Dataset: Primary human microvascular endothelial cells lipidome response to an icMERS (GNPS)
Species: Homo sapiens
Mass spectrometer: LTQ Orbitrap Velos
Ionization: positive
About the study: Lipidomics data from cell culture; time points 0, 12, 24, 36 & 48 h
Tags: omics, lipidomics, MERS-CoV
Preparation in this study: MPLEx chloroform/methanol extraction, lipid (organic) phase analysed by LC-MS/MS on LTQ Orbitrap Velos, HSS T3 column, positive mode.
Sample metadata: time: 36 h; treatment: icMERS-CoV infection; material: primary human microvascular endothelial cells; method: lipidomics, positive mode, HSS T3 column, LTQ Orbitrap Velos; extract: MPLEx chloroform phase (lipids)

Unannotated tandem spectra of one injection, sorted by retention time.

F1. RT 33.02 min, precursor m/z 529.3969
417.1920 / 7, 473.2439 / 100, 511.3658 / 9, 512.4688 / 7

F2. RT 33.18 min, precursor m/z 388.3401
91.0538 / 45, 131.0445 / 17, 141.9256 / 24, 246.1813 / 34, 296.3288 / 99, 344.2929 / 29, 370.3089 / 100, 384.4167 / 20

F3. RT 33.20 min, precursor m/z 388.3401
97.1201 / 3, 123.0955 / 4, 125.1226 / 3, 127.1532 / 3, 136.1366 / 2, 143.1053 / 5, 149.0590 / 3, 163.0883 / 3, 165.1476 / 4, 169.0315 / 3, 207.2191 / 5, 215.0337 / 4, 219.1413 / 2, 220.1519 / 3, 233.1996 / 3, 248.2557 / 6, 260.1774 / 3, 276.3096 / 6, 282.2099 / 4, 283.3372 / 2, 285.2864 / 3, 316.2620 / 3, 325.3329 / 7, 329.1350 / 3, 330.1469 / 4, 331.3401 / 8, 332.2631 / 16, 333.1501 / 2, 343.0329 / 10, 346.3603 / 3, 352.4370 / 3, 353.3749 / 8, 361.4437 / 3, 370.3275 / 48, 371.2508 / 100, 372.2194 / 3

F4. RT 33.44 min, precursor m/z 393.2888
71.0970 / 9, 114.1409 / 12, 123.0911 / 12, 139.0939 / 3, 149.0175 / 42, 150.0529 / 38, 151.0588 / 35, 165.1812 / 7, 167.0563 / 8, 168.0336 / 9, 169.1210 / 7, 177.1464 / 3, 193.2243 / 7, 239.2499 / 3, 249.2488 / 4, 261.1556 / 3, 262.0317 / 8, 263.1974 / 12, 279.1575 / 8, 280.1744 / 36, 281.1888 / 65, 295.2793 / 4, 305.3587 / 3, 309.3624 / 3, 317.3245 / 4, 319.3692 / 3, 323.2705 / 5, 333.3695 / 4, 335.3528 / 73, 337.3189 / 13, 347.3430 / 3, 349.3581 / 5, 357.3574 / 17, 365.4039 / 3, 375.3543 / 100, 376.2818 / 71

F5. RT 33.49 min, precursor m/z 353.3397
95.0848 / 11, 97.0643 / 2, 97.1005 / 17, 99.0796 / 2, 107.0850 / 8, 109.1006 / 39, 111.0805 / 2, 111.1162 / 19, 115.0748 / 4, 121.1006 / 9, 123.1163 / 22, 125.0955 / 15, 125.1319 / 6, 127.1113 / 5, 135.1164 / 7, 137.1317 / 12, 139.1111 / 4, 139.1473 / 3, 141.1271 / 2, 149.1318 / 30, 151.1475 / 19, 163.1473 / 6, 165.1629 / 5, 167.1426 / 7, 177.1630 / 4, 179.1791 / 3, 191.1787 / 16, 193.1947 / 4, 205.1945 / 3, 207.2092 / 2, 233.2260 / 2, 277.2877 / 7, 295.2985 / 2, 317.3193 / 9, 335.3300 / 14, 353.3373 / 100

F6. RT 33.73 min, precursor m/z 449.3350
109.1349 / 4, 111.1357 / 2, 123.1668 / 9, 125.0999 / 3, 137.0937 / 4, 151.1611 / 6, 165.2117 / 3, 179.1453 / 3, 191.2301 / 3, 233.1925 / 2, 307.3268 / 2, 321.3054 / 2, 323.2808 / 4, 325.3679 / 2, 333.2019 / 2, 347.3256 / 2, 375.4339 / 4, 376.3047 / 3, 389.3397 / 10, 391.3962 / 8, 393.3481 / 8, 403.3397 / 6, 407.3380 / 2, 413.3821 / 10, 421.3662 / 3, 431.3709 / 100, 432.2766 / 5

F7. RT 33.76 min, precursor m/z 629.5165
140.1064 / 1, 363.2728 / 4, 364.2795 / 1, 388.2807 / 1, 431.3349 / 34, 444.3434 / 1, 461.3327 / 4, 475.3975 / 11, 487.3974 / 4, 500.4044 / 2, 517.3952 / 50, 543.4595 / 12, 555.4612 / 1, 556.4669 / 1, 557.4748 / 2, 614.4972 / 2, 629.5200 / 100

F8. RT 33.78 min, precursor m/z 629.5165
364.2814 / 4, 431.3732 / 18, 461.3795 / 5, 475.4552 / 6, 476.4444 / 6, 487.4489 / 7, 517.4461 / 100, 518.4272 / 25, 543.5067 / 15, 599.5908 / 2, 611.6348 / 2, 612.5430 / 4

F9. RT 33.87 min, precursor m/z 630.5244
363.2726 / 1, 364.2789 / 1, 432.3379 / 1, 433.3417 / 1, 475.3970 / 3, 476.4039 / 5, 477.4064 / 2, 501.4109 / 1, 517.3951 / 1, 518.4017 / 12, 519.4050 / 9, 544.4637 / 1, 558.4819 / 1, 615.5074 / 1, 616.5118 / 1, 630.5269 / 100

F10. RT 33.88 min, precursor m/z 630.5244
363.2794 / 3, 364.3015 / 2, 431.3599 / 2, 432.3626 / 5, 433.3466 / 3, 475.4182 / 8, 476.4000 / 17, 477.4137 / 9, 517.4443 / 6, 518.4272 / 100, 519.4005 / 100, 520.4604 / 5, 544.4840 / 4, 545.4456 / 4, 613.5321 / 3, 615.5039 / 3, 616.5109 / 2

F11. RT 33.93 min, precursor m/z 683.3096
227.2465 / 3, 255.2636 / 4, 309.2688 / 4, 623.6523 / 3, 627.4768 / 3, 664.5800 / 3, 665.7348 / 19, 666.3679 / 100

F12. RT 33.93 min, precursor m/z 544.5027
140.1428 / 34, 293.2434 / 5, 319.2590 / 2, 405.3683 / 24, 431.3839 / 10, 432.2382 / 2, 432.3787 / 20, 488.3007 / 1, 544.5038 / 100

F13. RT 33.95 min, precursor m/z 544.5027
140.0691 / 6, 293.2195 / 3, 405.3597 / 49, 406.3836 / 6, 431.3819 / 9, 432.3602 / 100, 433.3435 / 13, 439.3408 / 2, 487.5402 / 3, 488.3293 / 12, 489.2894 / 9, 526.3991 / 8, 527.4940 / 7

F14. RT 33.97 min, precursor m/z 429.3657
137.1509 / 6, 149.1773 / 9, 177.1523 / 6, 191.2046 / 5, 203.1895 / 10, 205.2060 / 6, 215.1892 / 6, 219.2223 / 6, 233.2639 / 9, 243.2591 / 5, 247.2865 / 5, 271.3163 / 5, 297.2459 / 9, 299.2025 / 5, 303.2778 / 15, 305.3322 / 5, 307.3395 / 6, 311.2863 / 13, 317.3414 / 7, 318.8298 / 6, 331.3532 / 6, 341.0775 / 31, 342.0040 / 6, 345.2655 / 11, 355.2874 / 6, 359.3612 / 9, 371.3885 / 8, 373.2618 / 38, 383.3995 / 7, 384.4317 / 23, 386.3680 / 6, 387.3451 / 6, 393.4066 / 7, 401.3714 / 9, 411.3937 / 100, 412.3909 / 29

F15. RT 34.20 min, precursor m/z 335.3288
71.1026 / 5, 97.0905 / 9, 107.1153 / 4, 109.0906 / 18, 111.1286 / 11, 113.1255 / 3, 121.1188 / 7, 123.1174 / 20, 125.1050 / 13, 137.1599 / 10, 139.1361 / 5, 149.1632 / 13, 153.1806 / 4, 163.2095 / 4, 165.1835 / 11, 167.1773 / 28, 179.2304 / 3, 181.2349 / 6, 191.1667 / 22, 195.1433 / 3, 205.1256 / 5, 207.1753 / 4, 209.2549 / 7, 219.2719 / 6, 221.2652 / 3, 223.2392 / 4, 233.1875 / 13, 235.2029 / 3, 237.2123 / 5, 251.1867 / 3, 265.3022 / 3, 279.2075 / 4, 291.3190 / 5, 317.3110 / 100, 318.2915 / 3, 335.3244 / 83

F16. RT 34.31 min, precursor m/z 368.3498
95.0849 / 3, 97.1006 / 2, 98.0592 / 2, 102.0907 / 1, 106.0857 / 1, 109.1005 / 2, 111.1162 / 2, 112.0750 / 5, 121.1008 / 1, 123.1164 / 2, 137.1317 / 1, 266.2857 / 1, 270.3141 / 4, 282.3145 / 14, 294.2791 / 1, 298.3091 / 31, 310.3092 / 9, 311.2922 / 1, 322.3105 / 1, 322.3446 / 4, 323.3314 / 5, 326.3403 / 9, 340.3563 / 7, 350.3401 / 36, 353.2092 / 3, 368.3539 / 100

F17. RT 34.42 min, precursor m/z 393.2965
95.1198 / 6, 97.1149 / 5, 109.1086 / 11, 123.1314 / 10, 125.1192 / 3, 139.1142 / 3, 149.0694 / 14, 150.0258 / 13, 151.0664 / 14, 165.1210 / 8, 168.1484 / 3, 169.1275 / 3, 191.2437 / 3, 193.1920 / 4, 221.2476 / 4, 253.2141 / 3, 263.1896 / 6, 277.2672 / 6, 280.1903 / 11, 281.1980 / 33, 291.3542 / 5, 309.2952 / 26, 317.3785 / 4, 333.3356 / 3, 335.3933 / 51, 337.3318 / 13, 347.3903 / 5, 357.3655 / 11, 365.3625 / 24, 375.3514 / 100, 376.3025 / 75

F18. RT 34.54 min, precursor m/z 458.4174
111.0841 / 5, 125.1503 / 4, 149.1484 / 5, 171.0929 / 5, 177.1858 / 8, 191.2349 / 4, 205.2559 / 4, 233.2287 / 5, 237.0493 / 5, 247.2258 / 4, 273.0549 / 6, 300.3411 / 4, 329.2808 / 5, 331.3915 / 5, 332.3023 / 11, 333.1114 / 3, 335.3648 / 4, 359.3741 / 4, 373.2373 / 4, 384.7643 / 4, 385.4438 / 3, 398.3994 / 3, 399.4745 / 4, 400.4709 / 4, 401.3545 / 4, 402.2933 / 45, 403.3064 / 32, 407.4772 / 3, 413.4365 / 11, 422.5082 / 3, 423.4169 / 17, 424.6976 / 3, 430.3901 / 4, 440.3477 / 59, 441.3626 / 100, 450.3263 / 6

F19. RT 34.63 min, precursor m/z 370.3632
296.3615 / 4, 323.2642 / 7, 324.3412 / 6, 334.3215 / 13, 335.4149 / 11, 352.3890 / 100, 353.3966 / 9

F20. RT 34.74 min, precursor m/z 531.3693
419.2120 / 4, 457.3558 / 6, 471.5076 / 3, 473.4201 / 4, 475.2591 / 100, 475.9800 / 2, 485.8327 / 3, 486.4823 / 8, 489.4219 / 6, 513.3955 / 69, 514.4252 / 6

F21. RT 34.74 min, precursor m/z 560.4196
104.0845 / 27, 117.1575 / 27, 125.9417 / 24, 140.0500 / 27, 149.1329 / 36, 208.7548 / 27, 233.0538 / 27, 244.3027 / 29, 311.2978 / 34, 327.3765 / 30, 361.1906 / 53, 386.7564 / 27, 417.2544 / 100, 459.2590 / 44, 473.3140 / 48, 521.5959 / 31, 547.5015 / 27

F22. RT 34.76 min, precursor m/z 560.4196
205.0625 / 5, 234.1502 / 5, 251.1836 / 5, 388.2285 / 4, 413.3525 / 4, 417.1483 / 5, 419.3054 / 5, 429.6607 / 5, 441.4292 / 11, 448.2921 / 6, 473.3099 / 66, 475.5176 / 5, 476.3673 / 16, 484.4161 / 5, 485.7408 / 6, 486.3942 / 4, 497.4221 / 6, 498.3864 / 5, 500.4174 / 10, 501.4827 / 6, 502.4289 / 12, 503.3276 / 9, 504.3928 / 58, 505.2153 / 4, 514.4842 / 14, 515.3838 / 25, 517.5421 / 4, 524.6674 / 13, 525.3986 / 18, 528.2277 / 5, 532.6463 / 4, 541.6239 / 17, 542.5054 / 100, 543.3801 / 70, 551.2324 / 5, 552.2410 / 13

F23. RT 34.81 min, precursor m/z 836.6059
199.1268 / 3, 227.1389 / 100, 255.2068 / 5, 487.2611 / 5, 651.5713 / 24, 777.5197 / 2, 818.7224 / 4, 819.6133 / 24, 836.5978 / 2

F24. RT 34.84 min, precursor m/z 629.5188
363.2729 / 2, 364.2807 / 1, 431.3349 / 22, 461.3334 / 3, 475.3974 / 7, 487.3972 / 3, 500.4046 / 1, 517.3952 / 43, 543.4594 / 9, 557.4761 / 1, 614.4971 / 2, 629.5203 / 100

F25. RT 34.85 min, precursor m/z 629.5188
364.3091 / 3, 431.3629 / 19, 461.3422 / 5, 475.3865 / 3, 487.3994 / 7, 517.3970 / 100, 518.2228 / 3, 543.4344 / 15

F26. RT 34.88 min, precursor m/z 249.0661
70.9999 / 5, 109.0678 / 32, 111.0266 / 7, 123.1077 / 29, 127.0376 / 15, 133.1117 / 3, 139.1639 / 4, 141.1257 / 3, 147.1148 / 6, 149.1079 / 12, 163.2027 / 7, 175.2199 / 12, 176.0909 / 12, 179.1534 / 19, 191.1316 / 5, 193.1764 / 26, 203.1468 / 9, 205.1897 / 11, 207.2616 / 17, 213.2138 / 4, 214.2385 / 3, 221.2228 / 16, 231.2570 / 100, 232.2935 / 13

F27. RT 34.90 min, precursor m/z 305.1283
249.0610 / 100, 287.3480 / 3

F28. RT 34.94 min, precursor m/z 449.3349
123.0723 / 7, 125.1353 / 2, 137.1328 / 3, 149.1462 / 2, 151.1292 / 4, 165.1771 / 5, 179.2325 / 3, 207.1880 / 3, 221.1758 / 2, 265.3181 / 2, 277.3046 / 2, 279.2956 / 2, 281.2699 / 2, 291.3171 / 3, 295.2943 / 3, 321.3306 / 2, 323.3199 / 4, 333.1904 / 2, 337.3954 / 3, 347.3675 / 3, 349.4142 / 4, 365.3445 / 2, 371.3240 / 5, 375.4393 / 3, 389.4808 / 7, 391.4554 / 8, 393.2654 / 4, 403.4642 / 4, 405.4349 / 3, 413.4152 / 10, 419.4625 / 6, 421.4002 / 2, 431.4279 / 100, 432.3762 / 5

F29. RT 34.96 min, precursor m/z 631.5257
363.2725 / 1, 364.2780 / 1, 365.2818 / 1, 431.3346 / 3, 432.3380 / 7, 433.3413 / 4, 462.3381 / 1, 463.3398 / 1, 475.3983 / 2, 476.4019 / 5, 477.4044 / 3, 488.4021 / 1, 489.4050 / 1, 502.4129 / 1, 517.3948 / 2, 518.3992 / 15, 519.4017 / 16, 544.4638 / 2, 545.4656 / 3, 557.4667 / 1, 558.4778 / 1, 559.4821 / 1, 616.5046 / 1, 631.5281 / 100

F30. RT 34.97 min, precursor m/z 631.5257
364.3186 / 3, 365.3174 / 2, 431.3609 / 7, 432.3965 / 16, 433.3854 / 7, 462.4095 / 3, 463.3980 / 2, 475.5125 / 3, 476.4547 / 7, 477.4463 / 3, 488.4643 / 5, 489.4613 / 4, 517.5192 / 19, 518.5021 / 100, 519.4251 / 70, 520.0784 / 3, 543.4816 / 2, 544.5303 / 11, 545.5203 / 9

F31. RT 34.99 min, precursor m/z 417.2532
305.1287 / 11, 306.1321 / 23, 361.1909 / 20, 362.1945 / 100

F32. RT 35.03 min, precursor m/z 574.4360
209.1721 / 6, 227.1606 / 11, 228.2298 / 8, 255.2983 / 17, 283.2559 / 9, 325.8003 / 5, 417.2403 / 7, 461.4074 / 5, 462.3795 / 23, 463.3972 / 5, 473.3740 / 32, 475.6723 / 6, 483.4769 / 7, 500.4620 / 8, 504.5282 / 7, 511.3986 / 11, 513.5773 / 10, 514.6109 / 6, 515.5401 / 12, 516.5964 / 22, 517.5038 / 14, 518.4823 / 23, 527.9913 / 7, 529.3970 / 97, 530.4904 / 9, 532.4982 / 7, 537.5927 / 6, 538.7103 / 13, 539.3912 / 21, 542.5214 / 6, 543.4970 / 8, 554.3183 / 12, 555.6290 / 24, 556.5107 / 100, 557.4507 / 49, 565.7010 / 8

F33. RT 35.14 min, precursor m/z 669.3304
269.2924 / 3, 277.2326 / 5, 295.2713 / 49, 340.0135 / 9, 413.3364 / 2, 423.3042 / 2, 434.4270 / 2, 495.4403 / 2, 525.3535 / 3, 557.6127 / 4, 567.4340 / 2, 571.5347 / 3, 572.9053 / 2, 575.5833 / 3, 606.6556 / 5, 609.5107 / 3, 610.4643 / 20, 611.4875 / 8, 612.2496 / 5, 613.4582 / 6, 623.6247 / 4, 627.5330 / 2, 629.6702 / 23, 633.6516 / 3, 651.4313 / 41, 652.3389 / 100, 658.0117 / 2

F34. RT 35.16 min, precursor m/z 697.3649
256.1969 / 9, 289.1643 / 6, 305.3686 / 20, 323.2936 / 70, 340.0126 / 15, 395.2861 / 6, 420.8940 / 5, 439.0891 / 6, 475.7263 / 5, 553.7557 / 9, 567.2504 / 19, 568.4067 / 28, 571.5508 / 5, 581.4986 / 5, 584.5479 / 5, 595.4944 / 8, 597.4219 / 8, 599.4970 / 13, 610.7827 / 10, 617.5382 / 8, 621.5823 / 5, 622.8672 / 9, 624.3765 / 17, 625.2522 / 5, 637.5563 / 17, 638.4973 / 9, 639.4880 / 30, 641.4794 / 27, 651.4786 / 11, 652.4246 / 13, 659.5983 / 9, 662.4087 / 6, 667.5713 / 8, 679.4289 / 100, 680.4219 / 84, 689.0685 / 7

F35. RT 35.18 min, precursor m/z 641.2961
227.2359 / 16, 228.2258 / 11, 255.2275 / 14, 256.2812 / 6, 265.2576 / 5, 267.3110 / 20, 283.1519 / 5, 311.2733 / 9, 312.3884 / 5, 337.2062 / 5, 339.3230 / 9, 340.0391 / 12, 341.1633 / 8, 356.3350 / 13, 371.2820 / 16, 409.0781 / 5, 413.3649 / 5, 466.1312 / 6, 523.5842 / 7, 525.5475 / 5, 529.6091 / 5, 532.4471 / 6, 540.3518 / 5, 553.4046 / 10, 567.5305 / 10, 581.6308 / 6, 582.7306 / 6, 583.5505 / 17, 585.4689 / 29, 595.5670 / 6, 596.5614 / 5, 621.8288 / 5, 622.8371 / 11, 623.4964 / 82, 624.4532 / 100, 632.4386 / 6

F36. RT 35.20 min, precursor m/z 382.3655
95.0848 / 6, 97.1005 / 5, 98.0957 / 3, 109.1006 / 5, 111.1164 / 4, 116.0701 / 2, 123.1163 / 3, 137.1320 / 2, 282.3143 / 33, 284.2940 / 7, 298.3090 / 5, 312.3246 / 12, 322.3449 / 27, 323.3293 / 95, 324.3242 / 3, 336.3596 / 3, 340.3557 / 11, 352.3553 / 9, 354.3715 / 91, 364.3250 / 25, 382.3700 / 100

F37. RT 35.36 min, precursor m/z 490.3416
93.8576 / 23, 97.8805 / 25, 121.9182 / 28, 138.1108 / 28, 148.9802 / 28, 161.8909 / 27, 347.3140 / 29, 364.2776 / 28, 377.1110 / 34, 378.1862 / 42, 378.2967 / 100, 479.0212 / 29, 484.4443 / 31

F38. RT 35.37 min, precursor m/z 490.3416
219.9922 / 2, 329.3043 / 9, 378.3523 / 11, 388.4078 / 3, 433.4402 / 4, 434.3086 / 9, 455.2300 / 14, 472.4073 / 46, 473.3546 / 100

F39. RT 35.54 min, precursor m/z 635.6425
163.1141 / 2, 184.0750 / 3, 208.9202 / 3, 230.0324 / 2, 261.1081 / 2, 270.7339 / 2, 291.3593 / 2, 337.2451 / 2, 467.1986 / 10, 523.2588 / 100, 555.6492 / 2, 579.3206 / 50, 603.1535 / 2, 620.2027 / 2

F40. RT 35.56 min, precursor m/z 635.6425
298.2707 / 10, 338.3336 / 100, 338.9836 / 4, 523.3555 / 6, 577.4105 / 2, 579.3379 / 38, 580.3389 / 10, 617.6127 / 10, 618.4608 / 6
